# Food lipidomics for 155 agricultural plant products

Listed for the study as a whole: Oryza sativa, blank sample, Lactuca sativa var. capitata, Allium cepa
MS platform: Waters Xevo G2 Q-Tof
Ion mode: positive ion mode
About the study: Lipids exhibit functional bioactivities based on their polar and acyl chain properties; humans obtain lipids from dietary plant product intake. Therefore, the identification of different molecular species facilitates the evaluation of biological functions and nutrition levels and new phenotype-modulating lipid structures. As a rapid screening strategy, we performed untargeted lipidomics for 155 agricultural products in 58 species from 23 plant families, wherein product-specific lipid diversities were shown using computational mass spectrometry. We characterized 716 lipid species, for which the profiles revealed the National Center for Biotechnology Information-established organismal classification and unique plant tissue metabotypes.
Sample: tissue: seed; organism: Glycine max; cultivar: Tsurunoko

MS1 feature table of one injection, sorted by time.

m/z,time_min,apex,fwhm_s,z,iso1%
213.1136,13.74,9.4e2,2,-,-
251.1883,13.74,9.1e2,3,-,-
237.1101,13.74,6.2e2,3,-,-
115.0743,13.74,5.7e2,2,-,-
302.1965,13.74,5.4e2,4,-,-
269.1784,13.74,8.5e2,4,-,-
255.1228,13.74,7.9e2,4,-,-
119.0898,13.74,7.4e2,2,-,-
318.1842,13.74,6.1e2,3,-,-
170.1287,13.75,1.5e3,55,-,-
209.1190,13.75,1.2e3,10,-,-
288.1814,13.75,1.0e3,7,-,-
274.1704,13.75,9.7e2,2,-,-
195.1216,13.75,7.7e2,3,-,-
167.0711,13.75,6.9e2,1,-,-
199.0962,13.75,6.4e2,4,-,-
157.0829,13.75,1.3e3,2,-,-
213.1502,13.75,8.7e2,2,-,-
185.0800,13.75,6.0e2,10,-,-
190.9584,13.76,1.3e3,13,-,-
211.0941,13.76,9.6e2,3,-,-
213.1092,13.76,8.6e2,2,-,-
239.1538,13.76,7.6e2,3,-,-
391.2872,13.76,5.6e2,2,-,-
170.1260,13.76,1.2e3,2,-,-
201.1140,13.76,8.4e2,4,-,-
304.1713,13.76,7.7e2,2,-,-
267.1498,13.76,6.5e2,3,-,-
271.1543,13.77,7.8e2,5,-,-
195.1240,13.77,6.1e2,2,-,-
170.1387,13.77,5.4e2,2,-,-
187.1007,13.77,5.6e2,3,-,-
253.1425,13.78,8.2e2,5,-,-
241.1021,13.78,7.0e2,2,-,-
103.9593,13.78,6.3e2,3,-,-
139.0478,13.78,7.0e2,6,-,-
165.0909,13.78,6.9e2,7,-,-
209.1130,13.78,1.3e3,4,-,-
129.1061,13.78,6.8e2,1,-,-
123.0791,13.79,1.1e3,3,-,-
211.0975,13.79,1.1e3,15,-,-
205.0657,13.79,6.6e2,1,-,-
274.1641,13.79,9.1e2,4,-,-
243.1242,13.80,8.9e2,3,-,-
127.0764,13.80,5.8e2,5,-,-
260.1526,13.81,1.4e3,2,-,-
139.1121,13.81,7.9e2,1,-,-
130.1577,13.81,6.8e2,3,-,-
255.1235,13.81,6.6e2,2,-,-
229.1117,13.81,5.8e2,3,-,-
258.1362,13.81,8.7e2,3,-,-
262.1679,13.81,7.0e2,2,-,-
267.1617,13.81,6.5e2,2,-,-
267.1274,13.81,6.1e2,2,-,-
199.0936,13.81,5.7e2,3,-,-
187.1291,13.81,6.1e2,2,-,-
129.0976,13.81,5.4e2,3,-,-
195.1032,13.82,6.9e2,3,-,-
147.9321,13.82,2.0e3,19,-,-
225.1118,13.82,1.1e3,11,-,-
173.0760,13.82,7.5e2,2,-,-
171.0978,13.82,6.3e2,2,-,-
285.1704,13.82,5.9e2,5,-,-
260.1475,13.83,1.4e3,3,-,-
167.1065,13.83,8.9e2,6,-,-
215.1259,13.83,8.7e2,3,-,-
245.1404,13.83,6.2e2,6,-,-
255.1555,13.84,1.1e3,4,-,-
153.0922,13.84,8.6e2,8,-,-
251.1296,13.84,7.4e2,3,-,-
267.1192,13.84,5.9e2,1,-,-
156.0746,13.84,5.8e2,3,-,-
244.1560,13.84,1.2e3,13,-,-
223.1326,13.84,1.0e3,3,-,-
185.1184,13.84,8.8e2,4,-,-
187.1331,13.84,7.8e2,4,-,-
187.0962,13.84,6.6e2,8,-,-
391.2805,13.84,6.6e2,4,-,-
281.1379,13.84,6.2e2,3,-,-
239.1609,13.84,6.1e2,5,-,-
246.1686,13.85,8.0e2,8,-,-
215.1311,13.85,7.7e2,3,-,-
262.1654,13.86,9.2e2,4,-,-
251.1865,13.86,7.2e2,3,-,-
139.1155,13.86,5.8e2,2,-,-
213.1499,13.86,5.6e2,9,-,-
255.1661,13.87,1.1e3,3,-,-
253.1773,13.87,6.7e2,2,-,-
139.0740,13.87,6.2e2,4,-,-
169.1237,13.87,6.0e2,3,-,-
318.1960,13.87,5.5e2,2,-,-
201.1143,13.87,1.4e3,3,-,-
274.1671,13.87,1.2e3,4,-,-
241.1465,13.87,8.0e2,5,-,-
121.1033,13.87,7.8e2,2,-,-
139.0459,13.88,8.4e2,2,-,-
155.1055,13.88,1.3e3,2,-,-
253.1432,13.88,9.5e2,4,-,-
141.0924,13.89,9.2e2,5,-,-
302.1977,13.89,8.0e2,6,-,-
